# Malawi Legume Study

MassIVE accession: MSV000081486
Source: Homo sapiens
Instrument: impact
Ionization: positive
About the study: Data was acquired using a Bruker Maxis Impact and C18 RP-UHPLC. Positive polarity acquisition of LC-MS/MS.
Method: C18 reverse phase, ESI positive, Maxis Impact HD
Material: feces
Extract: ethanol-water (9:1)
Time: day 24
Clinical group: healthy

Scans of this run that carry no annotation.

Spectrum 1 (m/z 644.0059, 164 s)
m/e | I(rel)
---: | ---:
644.008 | 1000
641.008 | 566
602.022 | 281
641.513 | 147
562.008 | 95
622.026 | 55
248.914 | 53
637.978 | 52
327.998 | 46
286.139 | 44
524.861 | 44
641.745 | 43
602.983 | 42
373.972 | 41
583.046 | 41
597.951 | 41
341.118 | 38
123.996 | 33
238.963 | 33
261.054 | 33
483.230 | 33
226.980 | 32
343.104 | 32
455.984 | 32
503.028 | 32
539.012 | 32
227.960 | 31
542.011 | 31
636.017 | 30
230.925 | 29
231.111 | 29
520.018 | 29
558.567 | 29
582.406 | 29
615.082 | 29
203.049 | 28

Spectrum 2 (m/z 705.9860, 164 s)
m/e | I(rel)
---: | ---:
644.013 | 1000
645.010 | 248
622.027 | 133
115.085 | 109
393.145 | 94
387.208 | 91
537.992 | 91
602.014 | 91
646.030 | 89
516.058 | 86
345.244 | 83
371.964 | 83
553.074 | 83
702.468 | 80
532.447 | 77
141.100 | 74
246.088 | 74
324.144 | 74
381.019 | 74
528.925 | 74
597.974 | 74
641.016 | 74
664.923 | 74
330.193 | 71
486.390 | 71
557.140 | 71
603.016 | 71
641.357 | 71
667.377 | 71
473.932 | 68
517.981 | 68
687.297 | 68
486.737 | 65
536.225 | 65
584.041 | 65
621.934 | 65

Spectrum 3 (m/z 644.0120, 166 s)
m/e | I(rel)
---: | ---:
644.009 | 1000
641.004 | 486
602.024 | 256
641.507 | 98
603.031 | 53
642.008 | 49
582.014 | 46
371.964 | 42
456.289 | 41
540.010 | 35
637.976 | 35
517.994 | 32
513.139 | 29
642.390 | 29
242.940 | 26
491.437 | 26
181.102 | 25
541.998 | 25
595.046 | 25
242.154 | 25
304.017 | 24
336.946 | 24
583.042 | 23
249.123 | 22
337.126 | 22
481.957 | 22
602.077 | 21
610.654 | 21
311.962 | 20
355.008 | 20
415.987 | 20
455.977 | 20
638.981 | 20

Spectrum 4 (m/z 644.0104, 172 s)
m/e | I(rel)
---: | ---:
644.010 | 1000
641.000 | 327
602.023 | 219
641.503 | 167
582.022 | 79
603.012 | 39
642.011 | 37
462.043 | 35
314.944 | 34
455.989 | 32
539.996 | 30
247.925 | 28
484.984 | 27
618.194 | 26
554.078 | 26
329.918 | 25
574.963 | 25
527.173 | 24
623.301 | 24
235.154 | 23
453.982 | 23
487.432 | 23
546.891 | 23
641.581 | 23
278.968 | 22
637.927 | 22
355.156 | 21
627.835 | 21
204.985 | 20
227.923 | 20
426.246 | 20
376.138 | 20
396.116 | 20
433.083 | 20
602.963 | 20

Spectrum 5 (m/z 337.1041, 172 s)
m/e | I(rel)
---: | ---:
337.105 | 1000
266.127 | 75
83.059 | 73
239.983 | 69
81.028 | 60
272.126 | 60
331.212 | 60
259.903 | 56
289.207 | 50
258.026 | 48
268.203 | 48
278.909 | 48
164.093 | 46
331.930 | 46
112.997 | 44
164.998 | 44
269.131 | 44
283.044 | 44
144.043 | 42
173.014 | 42
245.095 | 42
261.091 | 42
310.105 | 42
206.029 | 35
286.966 | 35
313.214 | 35
333.194 | 35

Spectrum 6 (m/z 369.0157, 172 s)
m/e | I(rel)
---: | ---:
348.008 | 1000
349.012 | 924
278.126 | 868
322.139 | 792
232.086 | 755
171.951 | 660
339.211 | 660
324.171 | 642
339.004 | 604
200.985 | 585
247.933 | 566
338.001 | 547
345.392 | 547
161.016 | 528
165.077 | 528
297.097 | 528
120.976 | 509
264.106 | 509
95.084 | 490
205.956 | 490
212.977 | 490
244.102 | 490
288.979 | 490
308.938 | 490
325.116 | 490

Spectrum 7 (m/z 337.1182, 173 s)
m/e | I(rel)
---: | ---:
301.091 | 1000
84.082 | 906
166.088 | 906
292.171 | 844
295.108 | 844
181.052 | 782
203.113 | 782
131.085 | 750
151.075 | 750
224.939 | 750
320.903 | 719
205.103 | 688
263.164 | 656
327.682 | 656
195.168 | 625
317.034 | 625
333.097 | 625
335.034 | 625
110.073 | 594
120.077 | 594
171.011 | 594
251.093 | 594
330.930 | 563
232.958 | 531
335.080 | 531
335.181 | 531
335.219 | 500

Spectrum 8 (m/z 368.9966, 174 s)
m/e | I(rel)
---: | ---:
360.013 | 1000
243.936 | 642
271.935 | 505
348.003 | 505
212.911 | 484
247.932 | 484
355.956 | 432
316.854 | 411
167.942 | 389
168.063 | 379
117.013 | 368
246.924 | 368
360.662 | 358
358.223 | 326
121.103 | 316
251.082 | 316
348.728 | 316
361.243 | 305
201.166 | 295
351.976 | 295
353.984 | 295
225.916 | 284
198.044 | 274
288.988 | 274
312.200 | 274
345.043 | 274
129.105 | 263
335.089 | 263
338.996 | 263
367.128 | 263

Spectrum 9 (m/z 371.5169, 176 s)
m/e | I(rel)
---: | ---:
349.001 | 1000
297.984 | 596
338.001 | 576
344.918 | 565
369.017 | 556
327.999 | 525
247.934 | 515
252.931 | 465
328.693 | 455
271.933 | 424
288.942 | 424
329.104 | 424
269.943 | 414
348.331 | 354
308.939 | 344
151.951 | 333
281.123 | 333
295.337 | 333
318.980 | 323
267.941 | 313
135.065 | 303
203.104 | 303
298.715 | 303
348.001 | 303
358.009 | 303

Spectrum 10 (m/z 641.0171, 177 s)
m/e | I(rel)
---: | ---:
602.020 | 1000
517.996 | 414
455.985 | 351
542.008 | 304
582.023 | 283
393.971 | 251
583.023 | 241
204.979 | 230
373.955 | 220
247.930 | 178
248.937 | 173
541.419 | 173
225.051 | 167
254.928 | 167
533.110 | 167
622.024 | 167
143.127 | 162
246.921 | 157
312.933 | 157
331.950 | 147
352.945 | 147
194.883 | 141
167.998 | 136
250.107 | 136
320.008 | 136
561.994 | 136
583.220 | 136
105.067 | 131
213.131 | 131
304.855 | 131
425.238 | 131
448.055 | 131
506.008 | 131
137.079 | 126
294.161 | 126
418.987 | 126

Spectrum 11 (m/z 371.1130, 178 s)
m/e | I(rel)
---: | ---:
358.012 | 1000
247.936 | 582
348.008 | 493
350.007 | 438
229.922 | 377
360.018 | 356
288.935 | 349
309.952 | 336
325.100 | 308
285.948 | 301
349.005 | 294
125.992 | 288
144.067 | 267
243.937 | 267
286.104 | 267
335.090 | 267
201.971 | 260
355.949 | 260
338.008 | 253
230.962 | 247
254.861 | 247
338.710 | 247
177.167 | 233
303.959 | 233
329.019 | 233
331.950 | 233
354.400 | 226
214.983 | 219

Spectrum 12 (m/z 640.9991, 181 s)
m/e | I(rel)
---: | ---:
641.008 | 1000
602.025 | 651
622.034 | 184
582.018 | 148
204.971 | 135
542.005 | 135
150.900 | 113
425.934 | 113
432.219 | 113
335.163 | 110
518.018 | 110
562.010 | 107
247.933 | 104
268.928 | 93
205.007 | 91
572.707 | 91
557.134 | 88
637.961 | 88
229.912 | 85
296.866 | 82
358.885 | 82
396.970 | 82
554.494 | 82
225.087 | 80
248.920 | 80
283.082 | 80
415.989 | 80
599.918 | 80
212.096 | 77
247.733 | 77
272.941 | 77
425.247 | 77
473.515 | 77
534.246 | 77
208.973 | 74
265.093 | 74

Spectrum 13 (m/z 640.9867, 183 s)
m/e | I(rel)
---: | ---:
602.027 | 1000
622.034 | 335
415.981 | 244
455.989 | 240
582.009 | 221
637.979 | 181
522.013 | 161
371.976 | 154
603.022 | 146
474.271 | 142
540.010 | 142
303.074 | 134
623.045 | 134
226.938 | 126
309.948 | 126
381.440 | 126
213.958 | 122
339.080 | 122
467.069 | 122
247.943 | 118
383.151 | 118
396.003 | 118
628.336 | 118
628.850 | 114
248.919 | 110
223.065 | 106
295.044 | 106
353.009 | 106
567.290 | 106
250.941 | 102
253.939 | 102
431.035 | 102
510.285 | 102
518.004 | 102
581.620 | 102
593.928 | 102

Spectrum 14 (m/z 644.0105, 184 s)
m/e | I(rel)
---: | ---:
644.011 | 1000
641.004 | 455
602.021 | 114
641.508 | 85
640.939 | 52
542.001 | 47
254.922 | 43
603.017 | 36
209.083 | 34
562.005 | 34
518.008 | 33
286.935 | 32
339.227 | 32
277.093 | 31
642.501 | 30
270.915 | 27
497.175 | 27
228.974 | 26
263.097 | 25
337.102 | 24
457.087 | 24
617.964 | 24
641.096 | 24
559.982 | 24
208.919 | 23
272.087 | 23
597.180 | 23
331.960 | 22
601.943 | 22
461.127 | 21
641.398 | 21
385.145 | 20
473.228 | 20
479.983 | 20
528.311 | 20
561.672 | 20

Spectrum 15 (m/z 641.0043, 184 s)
m/e | I(rel)
---: | ---:
602.021 | 1000
641.005 | 938
582.006 | 247
455.987 | 187
269.939 | 138
562.014 | 135
538.170 | 111
637.993 | 111
540.015 | 95
603.000 | 95
181.048 | 92
183.959 | 92
333.197 | 92
374.827 | 92
205.099 | 89
295.994 | 87
460.976 | 84
324.104 | 81
326.093 | 81
580.416 | 81
296.932 | 79
333.007 | 79
470.938 | 79
611.005 | 79
611.876 | 79
537.984 | 76
246.924 | 73
297.941 | 73
131.003 | 70
166.030 | 70
351.005 | 70
177.009 | 68
312.968 | 68
463.063 | 68
521.990 | 68
251.097 | 65

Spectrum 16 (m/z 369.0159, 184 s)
m/e | I(rel)
---: | ---:
349.007 | 1000
339.004 | 885
247.932 | 672
274.744 | 656
329.953 | 639
353.167 | 590
196.918 | 558
243.943 | 558
203.995 | 541
215.185 | 541
95.086 | 524
173.102 | 524
229.917 | 524
177.026 | 508
269.940 | 492
206.931 | 475
328.009 | 475
190.084 | 459
251.940 | 459
272.049 | 459
138.985 | 426
180.106 | 426
313.937 | 426
319.990 | 426
101.027 | 410
206.962 | 410
237.006 | 410
212.921 | 394

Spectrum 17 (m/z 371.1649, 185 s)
m/e | I(rel)
---: | ---:
371.161 | 1000
349.003 | 639
360.012 | 419
247.934 | 406
350.013 | 332
359.014 | 297
348.002 | 281
338.015 | 255
338.732 | 226
229.924 | 184
358.008 | 161
211.928 | 155
329.003 | 152
306.920 | 145
308.980 | 139
243.945 | 135
250.936 | 132
351.237 | 129
204.972 | 126
312.816 | 116
327.954 | 116
345.236 | 113
354.788 | 113
276.239 | 110

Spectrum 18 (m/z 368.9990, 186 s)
m/e | I(rel)
---: | ---:
338.998 | 1000
349.004 | 753
339.697 | 741
311.954 | 568
348.002 | 543
293.284 | 519
338.410 | 519
342.911 | 519
297.357 | 506
250.939 | 494
350.896 | 469
182.979 | 457
271.929 | 444
308.011 | 444
338.949 | 432
173.133 | 420
341.162 | 420
352.017 | 420
308.934 | 407
331.230 | 407
177.058 | 395
247.932 | 395
296.921 | 395
182.087 | 383
243.941 | 383
145.050 | 370

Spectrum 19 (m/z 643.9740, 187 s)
m/e | I(rel)
---: | ---:
602.026 | 1000
641.005 | 918
641.511 | 681
582.014 | 432
603.031 | 249
517.995 | 179
168.001 | 175
642.003 | 163
642.038 | 148
291.938 | 140
604.075 | 136
622.024 | 136
479.947 | 132
290.014 | 128
580.502 | 128
617.966 | 128
602.357 | 125
488.925 | 117
495.145 | 117
599.960 | 117
601.973 | 117
621.991 | 117
180.927 | 113
185.023 | 113
186.964 | 113
383.008 | 113
640.951 | 113
594.910 | 109
214.924 | 105
247.937 | 105
403.888 | 105
459.986 | 105
327.143 | 101
393.966 | 101
465.010 | 101
602.584 | 101

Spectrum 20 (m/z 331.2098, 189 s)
m/e | I(rel)
---: | ---:
149.060 | 1000
111.079 | 458
182.065 | 397
287.983 | 397
256.075 | 386
267.157 | 361
147.084 | 313
281.946 | 313
215.109 | 301
125.096 | 277
151.085 | 277
170.107 | 277
291.101 | 277
289.102 | 265
206.119 | 253
128.069 | 241
253.078 | 241
263.119 | 241
316.954 | 241
163.075 | 229
238.982 | 217
304.183 | 217
227.103 | 205
301.112 | 205
306.960 | 193

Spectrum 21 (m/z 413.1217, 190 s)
m/e | I(rel)
---: | ---:
413.120 | 1000
411.199 | 122
134.071 | 92
331.209 | 85
373.864 | 81
276.896 | 78
287.945 | 78
410.733 | 78
184.958 | 76
365.946 | 74
231.164 | 69
329.205 | 65
201.087 | 60
215.142 | 60
253.919 | 60
308.946 | 60
342.917 | 60
248.887 | 58
258.990 | 58
350.967 | 58
247.936 | 55
281.130 | 55
392.018 | 53
197.011 | 51
236.013 | 51
287.049 | 51
381.989 | 51
132.963 | 48
247.096 | 48
351.910 | 48
410.302 | 48
129.104 | 46
152.939 | 46
221.077 | 46
237.171 | 46
345.249 | 46

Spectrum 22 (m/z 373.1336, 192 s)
m/e | I(rel)
---: | ---:
137.060 | 1000
247.932 | 473
219.068 | 441
358.006 | 437
355.114 | 306
373.130 | 279
338.015 | 275
328.994 | 243
327.122 | 230
348.995 | 225
350.011 | 225
369.017 | 221
191.074 | 212
212.916 | 212
238.939 | 203
138.064 | 198
246.928 | 198
270.926 | 198
285.953 | 198
358.032 | 189
349.254 | 185
360.006 | 185
297.980 | 180
264.073 | 176
171.012 | 171
245.932 | 171
291.978 | 158

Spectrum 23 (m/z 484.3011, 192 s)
m/e | I(rel)
---: | ---:
484.304 | 1000
438.298 | 140
466.286 | 116
293.209 | 102
464.264 | 102
123.040 | 96
326.152 | 84
439.960 | 84
482.292 | 84
192.028 | 81
195.118 | 81
174.117 | 78
375.165 | 78
180.099 | 75
202.030 | 75
350.043 | 75
167.090 | 72
395.936 | 72
286.944 | 69
185.948 | 66
313.973 | 66
365.043 | 66
369.009 | 66
381.994 | 66
124.079 | 63
399.863 | 63
413.302 | 63
415.245 | 63
482.233 | 63
208.053 | 60
281.109 | 60
408.946 | 60
431.165 | 60
438.267 | 60
481.338 | 60
186.088 | 57

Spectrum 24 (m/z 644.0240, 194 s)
m/e | I(rel)
---: | ---:
641.001 | 1000
602.028 | 783
582.017 | 346
641.500 | 322
435.989 | 317
641.312 | 212
622.002 | 207
520.007 | 188
610.810 | 188
544.091 | 183
339.002 | 178
517.987 | 163
556.117 | 163
310.078 | 159
289.998 | 149
546.876 | 149
200.105 | 144
201.129 | 144
371.976 | 144
165.082 | 139
391.071 | 139
540.008 | 139
564.634 | 139
642.330 | 139
294.049 | 135
512.179 | 135
641.281 | 135
203.023 | 130
307.923 | 130
374.029 | 130
479.100 | 130
580.055 | 130
640.931 | 130
601.108 | 125
621.372 | 125

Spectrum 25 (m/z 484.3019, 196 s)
m/e | I(rel)
---: | ---:
484.304 | 1000
438.295 | 177
156.074 | 118
467.262 | 98
469.237 | 85
461.019 | 83
466.294 | 83
110.069 | 81
299.022 | 79
379.945 | 74
384.185 | 74
386.050 | 74
307.698 | 68
220.182 | 65
306.028 | 65
382.671 | 65
260.029 | 63
466.346 | 63
125.070 | 61
144.081 | 61
373.238 | 61
467.157 | 61
95.062 | 59
155.105 | 59
173.131 | 59
217.068 | 59
127.057 | 57
273.225 | 57
335.092 | 57
435.024 | 57
257.158 | 55
269.107 | 55
247.950 | 52
302.946 | 50
379.096 | 50
473.730 | 50

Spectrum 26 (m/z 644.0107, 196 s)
m/e | I(rel)
---: | ---:
644.012 | 1000
641.005 | 344
641.516 | 119
602.027 | 111
215.135 | 42
313.875 | 37
274.927 | 36
381.101 | 30
562.005 | 30
521.982 | 28
145.062 | 27
640.940 | 26
641.756 | 26
143.013 | 25
642.504 | 25
399.066 | 25
463.538 | 25
381.012 | 24
439.968 | 24
495.071 | 24
332.131 | 23
254.928 | 22
190.013 | 21
276.072 | 21
538.042 | 21
626.350 | 21
209.014 | 20
245.007 | 20
318.105 | 20
460.080 | 20
553.676 | 20
227.910 | 19
339.220 | 19
469.000 | 19
271.931 | 18
448.089 | 18

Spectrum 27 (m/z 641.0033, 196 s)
m/e | I(rel)
---: | ---:
641.002 | 1000
602.028 | 530
603.027 | 167
373.964 | 158
622.020 | 140
537.999 | 113
160.115 | 101
254.923 | 89
340.732 | 89
540.007 | 89
253.152 | 86
307.993 | 86
513.510 | 86
449.685 | 84
582.013 | 84
239.049 | 81
229.983 | 79
264.982 | 79
439.983 | 79
465.076 | 79
526.117 | 79
248.982 | 76
530.156 | 76
145.101 | 74
371.972 | 71
521.995 | 71
583.058 | 71
592.940 | 71
136.085 | 69
229.958 | 69
461.115 | 69
491.992 | 69
517.992 | 69
638.309 | 69
385.011 | 67
621.698 | 67

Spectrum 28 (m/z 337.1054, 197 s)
m/e | I(rel)
---: | ---:
337.109 | 1000
285.121 | 135
331.215 | 128
303.136 | 122
279.053 | 98
179.144 | 80
335.115 | 65
294.934 | 63
136.075 | 61
120.072 | 59
156.067 | 57
312.988 | 57
125.058 | 54
181.078 | 54
293.053 | 52
136.916 | 50
162.058 | 50
165.106 | 50
174.024 | 50
173.017 | 48
179.024 | 48
195.141 | 48
218.963 | 48
321.193 | 48
323.113 | 48
332.229 | 48
192.882 | 46
313.115 | 46
97.063 | 43
210.086 | 43
247.025 | 41
174.092 | 39
225.034 | 39
297.049 | 39
232.136 | 37
335.182 | 37

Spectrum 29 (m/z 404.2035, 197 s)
m/e | I(rel)
---: | ---:
345.182 | 1000
382.011 | 982
344.187 | 891
144.992 | 764
338.196 | 746
301.163 | 727
356.665 | 619
357.142 | 619
189.040 | 582
347.985 | 582
392.697 | 582
352.998 | 564
163.112 | 545
360.415 | 545
98.976 | 528
271.928 | 528
146.116 | 509
130.072 | 491
153.111 | 491
167.093 | 491
177.059 | 491
290.978 | 491
349.850 | 491
387.234 | 473
402.345 | 473
134.983 | 455
149.024 | 455
167.938 | 455
219.138 | 455
292.192 | 455
392.954 | 455
116.067 | 437
195.018 | 437
168.029 | 418
177.021 | 418
318.933 | 418

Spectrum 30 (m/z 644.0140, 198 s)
m/e | I(rel)
---: | ---:
644.008 | 1000
602.020 | 340
641.005 | 287
641.505 | 232
582.022 | 87
622.053 | 57
642.501 | 55
617.970 | 52
634.861 | 50
477.992 | 49
518.006 | 49
565.159 | 48
562.007 | 43
330.940 | 42
212.910 | 41
297.710 | 37
361.097 | 35
414.326 | 35
458.004 | 35
535.574 | 35
581.194 | 35
246.051 | 34
460.974 | 33
603.020 | 33
152.956 | 31
270.003 | 31
352.932 | 31
641.163 | 31
297.132 | 30
317.001 | 30
496.428 | 30
496.499 | 30
248.982 | 29
228.902 | 28
501.972 | 28
552.948 | 28

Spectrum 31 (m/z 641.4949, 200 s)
m/e | I(rel)
---: | ---:
602.019 | 1000
641.497 | 432
603.020 | 420
540.009 | 355
604.015 | 290
468.289 | 243
405.057 | 237
257.180 | 207
563.006 | 207
622.046 | 207
244.252 | 201
270.919 | 201
590.765 | 201
623.024 | 195
311.951 | 183
173.050 | 178
288.047 | 178
473.020 | 178
473.210 | 172
629.904 | 172
250.939 | 166
340.007 | 166
500.014 | 166
459.238 | 160
158.087 | 154
179.036 | 154
507.109 | 154
551.021 | 154
583.479 | 154
346.258 | 148
373.999 | 148
384.372 | 148
532.068 | 148
587.644 | 148

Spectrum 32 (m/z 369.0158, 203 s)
m/e | I(rel)
---: | ---:
338.710 | 1000
328.994 | 926
243.940 | 778
285.945 | 759
247.912 | 722
350.154 | 722
358.010 | 722
318.997 | 648
156.077 | 629
120.983 | 611
269.937 | 611
332.794 | 611
348.007 | 611
125.079 | 593
160.983 | 593
285.987 | 593
306.905 | 593
353.944 | 574
367.153 | 574
216.050 | 537
244.869 | 537
338.406 | 537
166.082 | 519
247.936 | 519
364.974 | 519

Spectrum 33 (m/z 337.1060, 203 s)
m/e | I(rel)
---: | ---:
337.106 | 1000
193.085 | 157
118.088 | 104
221.079 | 79
335.229 | 73
195.131 | 70
287.072 | 67
335.099 | 65
183.105 | 59
202.007 | 59
267.128 | 59
331.143 | 59
159.018 | 56
193.036 | 56
258.936 | 56
303.009 | 56
209.075 | 53
223.152 | 53
319.111 | 53
133.104 | 48
156.064 | 48
180.106 | 48
215.130 | 48
250.099 | 45
255.098 | 45
268.854 | 45
292.886 | 45

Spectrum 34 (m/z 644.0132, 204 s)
m/e | I(rel)
---: | ---:
644.009 | 1000
641.001 | 274
602.023 | 213
582.017 | 68
641.505 | 58
640.916 | 42
309.953 | 37
477.981 | 33
351.967 | 32
602.980 | 32
204.968 | 30
290.112 | 30
521.995 | 30
601.900 | 30
285.075 | 28
187.158 | 27
641.354 | 27
642.005 | 27
262.022 | 26
269.935 | 26
526.262 | 26
289.168 | 25
494.115 | 24
348.008 | 23
373.916 | 23
226.974 | 22
499.189 | 22
603.035 | 22
639.944 | 22
279.214 | 22
201.136 | 21
208.960 | 21
532.562 | 21
249.897 | 20
300.929 | 20
395.937 | 20

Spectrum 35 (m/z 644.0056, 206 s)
m/e | I(rel)
---: | ---:
644.008 | 1000
641.006 | 319
602.024 | 257
642.003 | 117
641.510 | 99
637.977 | 63
603.035 | 62
631.008 | 62
639.969 | 58
479.999 | 56
542.015 | 56
518.004 | 43
434.010 | 41
112.989 | 40
417.290 | 40
439.982 | 40
642.052 | 37
433.919 | 36
233.022 | 35
360.978 | 35
188.011 | 33
641.458 | 33
309.945 | 32
391.980 | 32
461.922 | 32
601.947 | 32
132.056 | 31
331.950 | 31
415.208 | 31
86.096 | 30
367.174 | 30
249.932 | 29
288.927 | 29
313.153 | 29
400.226 | 29
454.672 | 29

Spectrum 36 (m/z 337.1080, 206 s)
m/e | I(rel)
---: | ---:
337.103 | 1000
86.099 | 69
319.967 | 59
189.944 | 57
269.113 | 50
262.063 | 49
307.071 | 49
300.097 | 47
220.940 | 45
243.140 | 45
107.076 | 44
263.090 | 44
254.922 | 39
289.959 | 39
184.082 | 37
265.058 | 37
302.894 | 37
153.891 | 34
251.001 | 34
327.734 | 34
256.030 | 32
331.221 | 30
316.881 | 29
189.008 | 27
232.930 | 27
244.141 | 27
272.999 | 27
313.210 | 27

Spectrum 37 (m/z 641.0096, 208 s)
m/e | I(rel)
---: | ---:
641.001 | 1000
602.022 | 670
601.943 | 230
183.955 | 181
542.001 | 149
373.972 | 140
562.016 | 125
622.027 | 125
393.975 | 120
555.031 | 120
199.150 | 117
350.951 | 111
460.037 | 105
639.279 | 99
138.987 | 96
246.917 | 93
533.633 | 93
269.940 | 87
582.035 | 87
138.090 | 85
204.976 | 85
421.990 | 82
332.915 | 79
347.163 | 79
210.054 | 76
228.909 | 76
518.708 | 76
520.135 | 76
619.925 | 76
413.957 | 73
539.989 | 73
567.534 | 73
166.085 | 70
229.151 | 70
232.902 | 70
518.019 | 70

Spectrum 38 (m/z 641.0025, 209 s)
m/e | I(rel)
---: | ---:
602.035 | 1000
640.999 | 762
476.989 | 214
603.031 | 214
575.320 | 200
603.959 | 200
638.232 | 195
540.000 | 171
201.153 | 157
542.295 | 152
391.231 | 148
624.148 | 148
494.211 | 143
264.148 | 138
484.271 | 138
586.818 | 133
278.902 | 129
297.006 | 129
345.144 | 129
468.162 | 129
496.136 | 129
518.012 | 129
248.002 | 124
469.016 | 124
514.068 | 124
589.536 | 124
618.909 | 124
620.395 | 124
456.046 | 119
496.312 | 119
638.726 | 114
125.993 | 109
186.011 | 109
283.148 | 109
399.815 | 109
455.980 | 109

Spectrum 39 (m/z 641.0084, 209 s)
m/e | I(rel)
---: | ---:
641.005 | 1000
602.023 | 780
518.010 | 194
582.015 | 194
302.168 | 158
603.030 | 145
562.012 | 141
586.087 | 128
286.938 | 125
304.139 | 118
377.790 | 118
269.948 | 115
327.969 | 109
603.505 | 109
422.910 | 105
268.990 | 102
418.006 | 99
323.184 | 95
373.968 | 95
534.877 | 95
292.927 | 92
314.948 | 92
423.932 | 92
523.281 | 92
585.301 | 92
329.001 | 89
436.930 | 89
167.071 | 86
167.991 | 86
284.222 | 86
582.310 | 86
586.727 | 86
600.270 | 86
110.073 | 82
191.026 | 82
215.985 | 82

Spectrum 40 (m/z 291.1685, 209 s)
m/e | I(rel)
---: | ---:
166.086 | 1000
166.052 | 157
274.136 | 123
167.088 | 99
258.214 | 96
270.071 | 96
230.938 | 93
181.993 | 89
206.115 | 89
272.020 | 89
177.013 | 83
207.996 | 80
142.077 | 74
229.008 | 74
257.176 | 74
229.036 | 71
268.038 | 68
272.099 | 68
180.065 | 62
129.055 | 56
236.976 | 56
121.100 | 52
